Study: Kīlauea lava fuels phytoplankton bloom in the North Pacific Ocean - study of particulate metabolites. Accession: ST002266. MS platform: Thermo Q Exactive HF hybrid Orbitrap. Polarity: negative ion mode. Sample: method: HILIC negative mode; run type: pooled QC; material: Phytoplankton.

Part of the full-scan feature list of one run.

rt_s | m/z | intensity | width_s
5 | 116.927 | 7.3e7 | 5
5 | 80.964 | 1.1e7 | 4
5 | 117.928 | 8.7e6 | 6
5 | 99.925 | 3.2e6 | 5
5 | 83.024 | 1.0e6 | 7
5 | 107.035 | 7.5e5 | 4
5 | 68.013 | 6.4e5 | 4
5 | 86.024 | 6.2e5 | 5
5 | 85.028 | 5.8e5 | 9
5 | 82.029 | 4.2e5 | 4
8 | 61.987 | 6.0e7 | 4
8 | 96.959 | 3.3e6 | 21
8 | 115.920 | 9.6e5 | 4
8 | 178.843 | 5.5e5 | 4
8 | 180.842 | 5.4e5 | 4
9 | 399.702 | 4.5e5 | 5
9 | 294.831 | 2.7e6 | 6
9 | 283.265 | 1.3e6 | 448
9 | 184.007 | 1.0e6 | 21
9 | 226.054 | 8.0e5 | 44
11 | 60.008 | 1.6e6 | 112
12 | 156.012 | 7.4e6 | 193
12 | 194.905 | 3.9e6 | 29
13 | 255.233 | 1.4e6 | 468
14 | 195.905 | 6.8e5 | 24
14 | 272.884 | 5.8e5 | 20
15 | 61.987 | 4.0e6 | 6
15 | 61.115 | 4.8e5 | 46
15 | 60.869 | 3.9e5 | 7
16 | 61.001 | 6.1e5 | 14
21 | 60.983 | 5.9e5 | 19
23 | 106.040 | 7.2e5 | 4
32 | 61.987 | 3.8e6 | 10
34 | 60.983 | 5.7e5 | 15
36 | 60.869 | 4.5e5 | 8
37 | 106.040 | 6.1e5 | 4
39 | 214.080 | 3.6e5 | 58
43 | 61.987 | 4.0e6 | 21
44 | 106.040 | 1.5e6 | 4
46 | 60.983 | 6.6e5 | 10
50 | 95.979 | 5.8e5 | 72
54 | 96.976 | 3.8e5 | 83
55 | 106.040 | 4.1e5 | 7
56 | 76.969 | 2.0e6 | 56
57 | 60.869 | 3.7e5 | 9
58 | 60.983 | 6.8e5 | 49
63 | 61.987 | 3.8e6 | 14
65 | 76.969 | 2.1e6 | 12
69 | 106.040 | 1.3e6 | 4
69 | 83.024 | 5.4e5 | 4
74 | 213.074 | 3.8e5 | 6
78 | 61.987 | 3.8e6 | 18
79 | 61.001 | 6.9e5 | 16
84 | 106.040 | 1.2e6 | 4
85 | 60.869 | 3.7e5 | 7
88 | 263.133 | 4.3e5 | 5
88 | 245.085 | 1.5e6 | 5
88 | 60.983 | 5.6e5 | 9
89 | 76.969 | 2.0e6 | 15
89 | 255.046 | 3.6e5 | 5
90 | 247.101 | 4.6e5 | 5
91 | 251.096 | 6.4e5 | 5
92 | 61.987 | 3.4e6 | 7
92 | 144.964 | 1.1e6 | 5
92 | 239.129 | 3.9e5 | 5
93 | 277.145 | 6.7e5 | 6
94 | 278.143 | 6.1e5 | 6
95 | 293.176 | 2.1e6 | 6
95 | 309.171 | 1.0e6 | 7
95 | 371.165 | 3.9e5 | 6
96 | 199.170 | 8.1e5 | 5
96 | 333.208 | 4.8e5 | 7
98 | 106.040 | 4.4e5 | 4
99 | 162.982 | 4.6e5 | 4
99 | 118.992 | 3.7e5 | 5
101 | 171.138 | 1.2e6 | 6
101 | 186.154 | 5.0e5 | 5
101 | 253.145 | 4.0e5 | 6
102 | 106.040 | 8.4e5 | 5
103 | 61.987 | 3.8e6 | 13
103 | 157.123 | 5.4e6 | 6
103 | 172.138 | 1.2e6 | 5
104 | 60.983 | 6.3e5 | 22
104 | 173.118 | 3.8e5 | 6
106 | 177.092 | 7.3e5 | 5
106 | 329.234 | 5.8e5 | 10
109 | 212.075 | 8.1e7 | 549
109 | 143.107 | 1.8e6 | 6
109 | 60.869 | 4.2e5 | 10
113 | 214.080 | 3.7e5 | 110
114 | 61.987 | 3.4e6 | 5
117 | 158.911 | 3.7e5 | 6
118 | 129.091 | 1.0e6 | 6
118 | 60.983 | 5.4e5 | 5
119 | 242.176 | 1.1e6 | 6
119 | 185.027 | 4.5e5 | 6
120 | 61.987 | 3.4e6 | 5
120 | 207.012 | 7.5e5 | 6
120 | 171.102 | 5.0e5 | 17
122 | 76.969 | 2.2e6 | 35
